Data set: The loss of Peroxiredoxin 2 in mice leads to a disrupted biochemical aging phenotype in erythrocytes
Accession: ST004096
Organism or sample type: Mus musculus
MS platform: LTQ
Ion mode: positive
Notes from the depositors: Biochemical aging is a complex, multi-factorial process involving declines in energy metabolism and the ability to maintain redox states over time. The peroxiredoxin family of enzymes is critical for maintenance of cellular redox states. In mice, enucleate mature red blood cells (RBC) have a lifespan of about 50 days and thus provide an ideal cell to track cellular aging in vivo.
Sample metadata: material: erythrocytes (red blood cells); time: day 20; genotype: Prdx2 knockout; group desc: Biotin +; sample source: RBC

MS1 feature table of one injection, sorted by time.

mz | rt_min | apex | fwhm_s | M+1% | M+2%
341.1 | 2.83 | 6.8e3 | 3 | - | -
148.3 | 2.84 | 2.9e4 | 34 | - | -
393.3 | 2.84 | 1.0e4 | 2 | - | -
261.1 | 2.84 | 6.4e3 | 8 | - | -
402.3 | 2.86 | 1.6e4 | 2 | 30 | 10
162.1 | 2.86 | 1.4e4 | 24 | - | -
588.3 | 2.86 | 5.8e3 | 2 | 35 | -
225.1 | 2.87 | 1.2e4 | 12 | - | -
298.2 | 2.87 | 7.3e3 | 6 | - | -
258.1 | 2.87 | 8.7e3 | 7 | - | -
259.1 | 2.87 | 6.9e3 | 10 | - | -
311.2 | 2.88 | 6.8e3 | 6 | - | -
326.3 | 2.89 | 6.8e3 | 9 | - | -
194.1 | 2.89 | 3.0e4 | 10 | - | -
289.1 | 2.89 | 5.7e3 | 6 | - | -
121.2 | 2.90 | 2.4e4 | 11 | - | -
278.3 | 2.90 | 1.5e4 | 12 | - | -
408.9 | 2.90 | 1.4e4 | 5 | - | -
392.1 | 2.90 | 7.9e3 | 12 | - | -
270.3 | 2.90 | 7.7e3 | 7 | - | -
250.1 | 2.90 | 6.3e3 | 9 | - | -
410.7 | 2.91 | 2.2e4 | 13 | - | -
419.1 | 2.92 | 1.3e4 | 9 | - | -
409.8 | 2.92 | 1.3e4 | 3 | - | -
126.2 | 2.92 | 1.0e4 | 10 | - | -
242.1 | 2.92 | 8.2e3 | 9 | - | -
322.3 | 2.92 | 5.9e3 | 8 | - | -
364.9 | 2.92 | 3.5e4 | 2 | 26 | 11
347.2 | 2.92 | 2.5e4 | 2 | - | -
127.2 | 2.92 | 2.0e4 | 54 | - | -
348.2 | 2.92 | 1.6e4 | 2 | 28 | -
241.1 | 2.92 | 9.5e3 | 11 | - | -
415.1 | 2.93 | 1.5e4 | 2 | - | -
226.2 | 2.93 | 1.0e4 | 14 | - | -
264.1 | 2.94 | 7.1e3 | 10 | - | -
342.2 | 2.94 | 6.2e3 | 2 | - | -
637.1 | 2.94 | 1.9e4 | 3 | - | -
379.1 | 2.94 | 1.7e4 | 3 | 30 | -
351.9 | 2.94 | 1.3e4 | 3 | - | -
427.0 | 2.94 | 8.5e3 | 2 | - | -
393.4 | 2.94 | 8.1e3 | 8 | - | -
526.6 | 2.94 | 5.9e3 | 4 | - | -
266.0 | 2.95 | 2.1e4 | 2 | - | -
354.1 | 2.95 | 2.1e4 | 2 | - | -
305.9 | 2.95 | 2.0e4 | 2 | - | -
375.2 | 2.95 | 2.0e4 | 4 | - | -
317.1 | 2.95 | 1.6e4 | 2 | - | -
377.7 | 2.95 | 1.5e4 | 2 | - | -
587.9 | 2.95 | 1.1e4 | 2 | - | -
355.1 | 2.95 | 9.6e3 | 2 | - | -
810.6 | 2.95 | 9.2e3 | 3 | - | -
275.2 | 2.95 | 8.9e3 | 3 | - | -
351.1 | 2.95 | 8.8e3 | 3 | - | -
588.7 | 2.95 | 8.6e3 | 2 | - | -
460.0 | 2.95 | 8.5e3 | 2 | - | -
531.8 | 2.95 | 6.8e3 | 2 | - | -
614.4 | 2.95 | 6.5e3 | 2 | - | -
528.7 | 2.95 | 6.4e3 | 4 | - | -
507.7 | 2.95 | 6.2e3 | 2 | - | -
424.2 | 2.95 | 5.9e3 | 2 | - | -
584.2 | 2.95 | 5.9e3 | 3 | - | -
639.8 | 2.96 | 5.3e4 | 2 | - | -
376.7 | 2.96 | 2.5e4 | 2 | - | -
303.8 | 2.96 | 2.2e4 | 3 | - | -
268.1 | 2.96 | 2.1e4 | 3 | - | -
372.2 | 2.96 | 1.5e4 | 2 | 30 | 24
374.9 | 2.96 | 1.4e4 | 3 | 40 | -
388.5 | 2.96 | 1.2e4 | 2 | - | -
277.2 | 2.96 | 1.0e4 | 2 | - | -
318.2 | 2.96 | 9.9e3 | 2 | - | -
276.2 | 2.96 | 9.7e3 | 2 | - | -
594.3 | 2.96 | 6.6e3 | 3 | - | -
305.1 | 2.96 | 6.2e3 | 9 | - | -
469.0 | 2.96 | 6.0e3 | 2 | - | -
521.6 | 2.96 | 5.9e3 | 3 | - | -
540.0 | 2.96 | 5.7e3 | 3 | - | -
418.4 | 2.96 | 1.8e4 | 3 | - | -
428.0 | 2.96 | 1.3e4 | 3 | - | -
269.2 | 2.96 | 1.2e4 | 18 | - | -
369.2 | 2.96 | 1.1e4 | 4 | - | -
387.3 | 2.96 | 8.1e3 | 6 | - | -
344.0 | 2.97 | 1.2e4 | 3 | - | -
407.3 | 2.97 | 8.0e3 | 5 | - | -
154.2 | 2.97 | 8.0e3 | 13 | - | -
332.8 | 2.97 | 6.9e3 | 4 | - | -
214.1 | 2.98 | 4.9e4 | 2 | - | -
216.1 | 2.98 | 2.5e4 | 7 | - | -
232.1 | 2.98 | 2.0e4 | 5 | - | -
219.1 | 2.99 | 2.5e4 | 3 | - | -
233.2 | 2.99 | 1.4e4 | 17 | - | -
415.3 | 2.99 | 1.0e4 | 2 | - | -
265.1 | 2.99 | 7.2e3 | 10 | - | -
142.1 | 2.99 | 4.3e4 | 2 | - | -
453.9 | 2.99 | 8.1e3 | 10 | - | -
314.0 | 2.99 | 7.8e3 | 10 | - | -
160.2 | 3.00 | 1.6e4 | 13 | - | -
446.2 | 3.00 | 1.1e4 | 2 | - | -
298.2 | 3.00 | 8.3e3 | 8 | - | -
392.1 | 3.00 | 7.5e3 | 4 | - | -
143.2 | 3.01 | 2.1e4 | 48 | - | -
